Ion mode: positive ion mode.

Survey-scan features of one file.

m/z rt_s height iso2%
169.984 753 1.1e1 -
521.352 755 4.1e0 -
130.963 755 1.1e1 -
282.921 755 7.1e0 -
149.030 756 2.6e1 -
108.963 756 2.1e1 -
100.966 756 9.1e0 -
113.970 756 4.2e1 -
580.343 756 6.1e0 -
141.965 757 7.6e1 -
522.359 758 4.9e1 -
335.273 758 2.2e1 -
159.985 758 1.1e1 -
144.987 759 1.7e1 -
178.986 759 8.4e0 -
158.966 759 5.2e1 -
128.953 759 3.0e1 -
101.070 759 1.9e1 -
474.353 759 1.0e1 -
159.995 761 5.1e0 -
100.509 761 6.2e1 -
165.990 761 3.9e1 -
130.975 761 2.2e1 -
149.034 761 2.2e1 -
138.980 761 2.1e1 -
169.983 761 1.4e1 -
556.488 762 8.1e0 -
161.971 762 8.1e0 -
114.976 762 8.1e0 -
337.282 762 6.1e0 -
114.089 762 6.1e0 -
158.972 763 5.7e1 -
102.100 763 5.1e0 -
101.074 763 1.9e1 -
113.019 764 3.6e1 -
117.967 764 2.4e1 -
196.006 764 1.9e1 -
108.029 764 7.1e0 -
137.978 764 2.0e1 -
140.999 765 4.5e1 -
115.968 765 3.4e1 -
101.014 765 1.1e1 -
127.971 765 9.1e0 -
114.965 765 7.1e0 -
130.969 766 2.3e1 -
112.522 766 3.1e1 -
184.994 767 6.6e1 -
149.996 767 1.3e1 -
473.356 767 2.4e1 -
125.967 767 2.4e1 -
149.030 767 8.1e0 -
147.956 768 7.1e0 -
158.962 768 4.2e1 -
155.969 768 8.9e0 -
101.010 769 1.1e1 -
112.971 769 8.3e0 -
114.014 770 1.1e1 -
182.973 770 8.6e1 -
141.003 770 3.2e1 -
137.971 770 2.7e1 -
223.995 771 5.2e1 -
113.017 771 2.7e1 -
111.980 771 2.0e1 -
143.963 771 6.9e1 -
110.023 772 4.1e1 -
117.964 772 2.3e1 -
114.080 772 1.1e1 -
126.973 773 1.8e1 -
101.014 773 1.0e1 -
392.303 773 4.1e0 -
158.969 773 4.5e1 -
145.960 773 2.5e1 -
125.974 773 2.2e1 -
363.315 773 1.9e1 -
153.967 773 1.4e1 -
109.520 773 7.1e0 -
187.972 773 5.3e0 -
620.664 773 4.1e0 -
101.077 774 1.7e1 -
124.965 774 1.2e1 -
526.566 774 6.1e0 -
151.945 774 5.1e0 -
245.888 774 1.2e1 -
110.520 775 8.1e0 -
429.314 775 3.5e1 -
101.010 775 1.1e1 -
128.957 776 2.4e1 -
143.969 776 5.7e1 -
140.998 776 4.4e1 -
142.997 777 1.9e1 -
114.073 777 1.0e1 -
260.897 777 5.1e0 -
407.338 777 8.1e0 -
112.520 778 3.6e1 -
195.997 778 1.3e1 -
186.972 778 3.9e1 -
284.919 778 1.1e1 -
100.011 779 2.0e1 -
155.972 779 8.1e0 -
115.968 780 4.3e1 -
207.020 780 4.1e0 -
145.964 780 2.7e1 -
124.958 780 1.3e1 -
465.217 780 8.1e0 -
113.021 781 3.3e1 -
113.517 781 5.1e0 -
101.508 781 1.5e1 -
170.001 781 8.1e0 -
422.351 782 5.1e0 -
139.995 782 9.6e1 -
184.994 782 6.5e1 -
313.910 783 1.5e1 -
110.525 784 1.2e1 -
114.023 784 6.1e0 -
285.947 784 4.1e0 -
113.969 784 4.5e1 -
385.288 784 1.7e1 -
258.917 784 1.3e1 -
678.487 784 5.1e0 -
117.964 785 1.9e1 -
100.015 785 1.8e1 -
130.969 785 1.3e1 -
540.549 785 5.1e0 -
143.965 786 7.2e1 -
109.023 786 5.1e0 -
140.996 786 4.2e1 -
111.949 786 4.2e0 -
895.476 787 9.1e0 -
127.970 787 6.1e0 -
562.558 787 6.1e0 -
145.968 788 2.4e1 -
124.960 788 1.3e1 -
272.884 788 8.1e0 -
128.955 789 2.5e1 -
109.019 789 4.1e0 -
285.917 789 5.1e0 -
165.988 790 3.6e1 -
117.959 790 1.8e1 -
101.962 790 7.1e0 -
100.013 791 1.7e1 -
489.247 791 8.1e0 -
159.970 791 7.1e0 -
301.141 791 6.1e0 -
113.018 792 4.0e1 -
138.975 792 2.1e1 -
186.983 793 4.2e1 -
125.968 793 2.8e1 -
113.968 793 4.4e1 -
195.997 793 2.2e1 -
111.522 794 7.1e1 -
145.962 794 2.6e1 -
112.971 794 8.1e0 -
207.032 794 4.1e0 -
244.890 795 6.1e0 -
101.072 795 2.2e1 -
149.994 795 1.8e1 -
154.977 796 4.9e1 -
126.970 796 9.1e0 -
182.972 796 9.2e1 -
101.005 796 1.1e1 -
124.951 797 7.1e0 -
110.021 797 4.5e1 -
139.022 798 9.2e0 -
356.841 798 3.0e0 -
524.505 798 8.1e0 -
115.968 800 4.3e1 -
242.900 800 9.3e0 -
186.983 801 4.7e1 -
128.954 801 1.7e1 -
111.919 801 4.1e0 -
171.991 801 4.1e0 -
145.955 802 2.7e1 -
185.117 802 4.1e0 -
570.463 802 1.0e1 -
101.011 802 9.1e0 -
647.640 802 5.1e0 -
100.013 803 2.0e1 -
108.027 803 1.0e1 -
110.520 803 8.1e0 -
146.984 803 1.0e1 -
546.526 803 7.1e0 -
647.640 803 5.1e0 -
258.906 804 1.1e1 -
149.018 804 7.1e0 -
113.510 804 4.1e0 -
102.034 804 8.1e0 -
142.995 805 2.5e1 -
153.961 805 1.1e1 -
243.895 806 3.4e1 -
180.978 806 7.1e0 -
661.630 806 3.0e0 -
184.992 806 8.3e1 -
143.963 806 7.6e1 -
117.963 806 1.3e1 -
588.542 806 5.1e0 -
451.379 806 5.1e0 -
113.019 807 3.4e1 -
241.885 807 3.0e1 -
114.976 807 6.1e0 -
140.999 808 5.1e1 -
108.020 808 7.1e0 -
101.969 808 6.1e0 -
243.891 808 3.5e1 -
113.964 808 3.3e1 -
337.278 809 8.0e1 -
341.354 809 3.0e0 -
141.956 809 4.5e1 -
102.029 809 1.1e1 -
428.407 809 3.0e0 -
512.512 810 5.1e0 -
112.517 810 3.7e1 -
115.970 810 3.1e1 -
493.149 810 7.1e0 -
111.857 811 5.1e0 -
287.900 811 4.1e0 -
114.027 811 9.1e0 -
114.077 812 9.1e0 -
143.967 812 6.2e1 -
100.510 813 7.8e1 -
150.002 813 1.0e1 -
259.900 813 7.1e0 -
184.992 813 8.1e1 -
679.462 813 1.2e1 -
632.555 813 4.1e0 -
604.573 814 7.1e0 -
101.965 814 6.1e0 -
110.020 814 3.2e1 -
243.890 815 3.8e1 -
115.967 815 3.8e1 -
492.454 815 7.1e0 -
110.520 815 7.4e0 -
137.970 816 2.6e1 -
580.569 816 9.1e0 -
110.022 816 4.1e1 -
101.509 816 1.1e1 -
142.997 817 2.0e1 -
178.994 817 1.7e1 -
153.970 817 1.2e1 -
101.071 817 2.1e1 -
196.006 817 1.7e1 -
182.971 818 9.3e1 -
143.966 818 6.7e1 -
154.974 818 4.9e1 -
338.264 818 1.6e1 -
111.523 819 7.1e1 -
141.000 819 6.4e1 -
156.995 819 1.4e1 -
223.995 819 6.5e1 -
113.015 819 3.5e1 -
100.011 819 2.1e1 -
140.957 819 1.9e1 -
413.270 819 8.1e0 -
102.086 819 4.2e0 -
466.434 820 1.3e1 -
141.967 821 7.8e1 -
143.962 821 7.5e1 -
586.512 821 5.1e0 -
137.971 821 3.2e1 -
443.342 821 1.8e1 -
101.005 822 1.0e1 -
176.953 822 5.2e0 -
184.992 822 8.9e1 -
108.023 822 9.1e0 -
101.964 822 5.6e0 -
195.995 823 2.6e1 -
101.512 823 1.1e1 -
114.017 824 7.6e0 -
223.997 824 6.1e1 -
256.916 824 2.2e1 -
457.231 825 1.7e1 -
167.987 826 1.4e1 -
100.010 826 1.8e1 -
117.959 826 1.7e1 -
101.010 826 1.1e1 -
109.527 826 5.1e0 -
182.970 827 9.1e1 -
115.971 827 3.5e1 -
510.517 827 9.1e0 -
337.283 828 2.5e1 -
790.541 828 8.1e0 -
186.980 828 5.1e1 -
117.965 828 1.6e1 -
580.609 828 1.6e1 -
658.619 828 1.2e1 -
143.963 829 6.3e1 -
113.019 829 3.8e1 -
438.402 829 1.4e1 -
143.966 829 8.0e1 -
158.976 830 2.6e1 -
101.963 830 8.1e0 -
101.070 830 2.8e1 -
100.013 830 2.4e1 -
125.967 830 1.4e1 -
602.567 830 7.1e0 -
154.979 831 3.5e1 -
335.258 831 1.1e1 -
112.520 831 4.3e1 -
679.425 831 2.0e1 -
128.957 832 1.2e1 -
101.005 832 8.1e0 -
140.999 832 6.6e1 -
125.975 832 1.5e1 -
466.434 832 1.4e1 -
108.022 832 1.1e1 -
143.967 834 8.2e1 -
165.988 834 3.0e1 -
109.522 834 6.1e0 -
142.993 834 3.4e1 -
137.971 834 3.2e1 -
100.009 835 1.9e1 -
101.509 835 1.5e1 -
184.989 835 8.8e1 -
115.966 835 3.1e1 -
108.969 835 1.2e1 -
421.270 836 1.6e1 -
196.003 836 1.5e1 -
114.019 836 1.5e1 -
186.983 837 4.8e1 -
158.967 837 2.6e1 -
274.901 837 1.3e1 -
594.602 837 1.2e1 -
355.320 837 8.7e0 -
285.921 838 5.5e0 -
101.072 838 2.7e1 -
580.569 838 1.4e1 -
137.982 838 1.3e1 -
663.466 838 1.3e1 -
290.615 839 1.7e1 -
145.965 839 2.5e1 -
153.958 839 9.1e0 -
101.007 839 8.1e0 -
526.453 840 2.2e1 -
464.434 840 1.6e1 -
570.577 840 1.4e1 -
114.071 840 1.2e1 -
128.953 840 1.2e1 -
165.991 841 2.8e1 -
448.248 841 1.8e1 -
100.957 841 1.3e1 -
184.993 841 8.1e1 -
465.272 841 8.0e1 -
137.968 841 2.4e1 -
526.566 841 1.0e1 -
527.430 841 5.1e0 -
522.518 842 1.5e1 -
493.469 842 9.1e0 -
108.965 842 8.7e0 -
140.999 843 4.9e1 -
290.614 843 2.3e1 -
124.963 843 1.0e1 -
537.204 843 2.5e1 -
158.968 843 2.1e1 -
464.428 843 2.0e1 -
178.998 843 1.6e1 -
391.284 843 7.1e0 -
186.982 844 5.3e1 -
100.012 844 2.2e1 -
618.571 844 1.0e1 -
965.512 844 9.1e0 -
102.509 844 7.1e0 -
478.458 844 1.8e1 -
504.455 845 1.5e1 -
469.465 845 7.6e0 -
424.390 845 5.1e0 -
184.988 846 7.9e1 -
506.248 846 3.7e1 -
466.277 846 2.3e1 -
581.580 846 1.6e1 -
495.498 846 8.1e0 -
113.965 847 2.3e1 -
570.477 847 2.3e1 -
663.460 847 1.7e1 -
751.512 847 1.4e1 -
447.258 847 8.0e1 -
279.238 847 5.4e1 -
110.024 847 3.0e1 -
142.993 847 2.8e1 -
548.520 847 1.8e1 -
490.423 847 1.6e1 -
153.968 847 1.4e1 -
145.954 848 2.4e1 -
476.421 848 2.0e1 -
108.026 848 9.1e0 -
184.992 849 8.1e1 -
243.891 849 4.6e1 -
101.507 849 1.5e1 -
632.637 849 1.3e1 -
450.396 849 1.1e1 -
567.569 849 1.1e1 -
282.903 849 7.1e0 -
447.263 850 7.5e1 -
566.580 850 2.8e1 -
144.989 850 1.5e1 -
456.469 850 1.1e1 -
140.998 850 5.3e1 -
291.594 850 6.1e0 -
312.273 851 6.8e1 -
101.073 851 2.8e1 -
506.464 851 1.9e1 -
646.603 852 1.5e1 -
